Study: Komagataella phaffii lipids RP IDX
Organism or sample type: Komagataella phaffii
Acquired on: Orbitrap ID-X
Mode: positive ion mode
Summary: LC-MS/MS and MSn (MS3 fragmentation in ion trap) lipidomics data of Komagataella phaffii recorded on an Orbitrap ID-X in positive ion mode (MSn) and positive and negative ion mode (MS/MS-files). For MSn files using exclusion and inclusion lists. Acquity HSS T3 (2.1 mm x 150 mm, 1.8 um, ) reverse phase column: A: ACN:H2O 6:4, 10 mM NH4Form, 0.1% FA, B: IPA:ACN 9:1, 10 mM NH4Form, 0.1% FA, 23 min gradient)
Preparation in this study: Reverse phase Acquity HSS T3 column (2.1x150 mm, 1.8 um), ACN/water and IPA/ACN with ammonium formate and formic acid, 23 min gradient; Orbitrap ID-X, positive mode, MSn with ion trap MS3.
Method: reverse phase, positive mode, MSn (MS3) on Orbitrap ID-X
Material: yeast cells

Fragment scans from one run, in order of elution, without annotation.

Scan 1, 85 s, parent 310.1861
69.9820(88) | 72.0511(999) | 86.9280(96) | 88.9740(282) | 98.9970(364) | 116.0320(186) | 131.8790(107) | 144.8650(83) | 159.9910(286) | 173.9741(674) | 204.1331(441) | 220.1180(114) | 222.0330(89) | 237.0610(86) | 238.2470(88) | 241.9540(151) | 248.1380(229) | 251.1440(81) | 268.9850(129) | 282.1430(851) | 292.1011(97) | 293.2110(148)

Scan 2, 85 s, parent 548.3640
87.0151(143) | 89.0770(671) | 127.0400(94) | 131.0921(175) | 133.0320(999) | 157.9510(82) | 158.9170(84) | 160.9360(149) | 165.0981(67) | 176.8740(84) | 200.9710(100) | 230.9310(80) | 235.2461(100) | 260.3160(191) | 321.2371(65) | 333.1120(92) | 352.9521(124) | 365.9440(91) | 396.7540(92) | 455.2310(189) | 484.1290(120) | 531.2300(589)

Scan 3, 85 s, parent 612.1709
87.0540(35) | 149.0970(114) | 193.1160(734) | 201.0841(46) | 223.0910(32) | 237.0200(250) | 237.9791(54) | 242.0820(31) | 283.1080(28) | 299.1041(51) | 337.8900(29) | 355.0590(42) | 385.1451(567) | 391.2870(38) | 405.0261(28) | 428.9730(161) | 429.3021(110) | 476.1600(33) | 533.1540(76) | 576.7090(47) | 577.1750(999) | 595.4410(50)

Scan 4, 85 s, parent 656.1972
129.0940(43) | 133.1050(49) | 149.0011(138) | 193.1041(295) | 201.0560(76) | 211.1950(62) | 215.1130(115) | 237.0640(999) | 237.9121(75) | 269.0721(60) | 315.2301(44) | 338.8650(55) | 383.3250(55) | 385.1120(143) | 429.1140(779) | 429.5210(76) | 564.1970(41) | 577.1841(712) | 577.4850(46) | 588.5820(61) | 620.9611(315) | 621.3620(952)

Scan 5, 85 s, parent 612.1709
193.0120(40) | 357.0881(25) | 429.2340(84) | 476.0320(20) | 577.2420(999) | 578.2120(36) | 578.6930(24) | 594.3870(27) | 594.7830(62) | 595.2250(703)

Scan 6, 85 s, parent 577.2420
125.0860(23) | 149.0470(999) | 150.0050(94) | 174.9390(45) | 193.0391(650) | 193.9670(45) | 201.1790(36) | 219.0470(34) | 339.1430(25) | 385.1541(121) | 385.7370(50) | 533.2280(91) | 533.5900(32)

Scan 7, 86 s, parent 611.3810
243.8250(999)

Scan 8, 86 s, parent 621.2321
149.0461(999) | 150.0100(42) | 174.9180(30) | 176.8741(25) | 192.7840(21) | 193.1091(705) | 194.1180(21) | 237.0361(195) | 237.9800(28) | 285.0800(20) | 325.0070(31) | 369.3330(20) | 384.8070(29) | 385.1640(142) | 429.2860(74) | 430.0710(29) | 533.0031(51) | 533.4030(70) | 577.1171(355) | 577.5890(96)

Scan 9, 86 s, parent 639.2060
88.9470(55) | 117.1430(39) | 133.0660(28) | 138.0580(57) | 149.0010(371) | 149.9470(31) | 193.0690(999) | 236.9810(558) | 281.1160(36) | 341.2031(89) | 343.0351(42) | 358.4340(35) | 359.0380(51) | 383.2850(28) | 385.0911(345) | 429.1230(242) | 429.4891(62) | 465.0600(21) | 475.3170(43) | 534.3960(61) | 577.2420(235) | 621.0840(70)

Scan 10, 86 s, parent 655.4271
479.5750(791) | 646.6490(999)

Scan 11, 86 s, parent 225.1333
57.0000(539) | 58.9861(136) | 74.9920(76) | 87.0350(141) | 89.0800(999) | 101.1011(518) | 105.0241(37) | 107.0390(382) | 119.0650(57) | 123.0181(46) | 133.1280(309) | 145.0481(250) | 149.1000(69) | 151.0020(482) | 161.1230(79) | 163.1300(247) | 179.1320(60) | 180.0520(26) | 181.1700(131) | 183.0940(41) | 197.1930(40) | 207.1740(162)

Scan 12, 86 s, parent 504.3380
72.9530(159) | 87.0310(288) | 88.9910(869) | 103.0380(180) | 131.0540(177) | 133.0280(999) | 146.9630(144) | 159.0290(94) | 173.1560(93) | 175.1890(122) | 177.0660(566) | 191.0300(141) | 219.0890(130) | 283.2041(123) | 309.2180(98) | 309.9610(108) | 323.1430(93) | 327.0970(100) | 469.1941(310) | 487.0090(90) | 487.3910(843) | 487.9390(89)
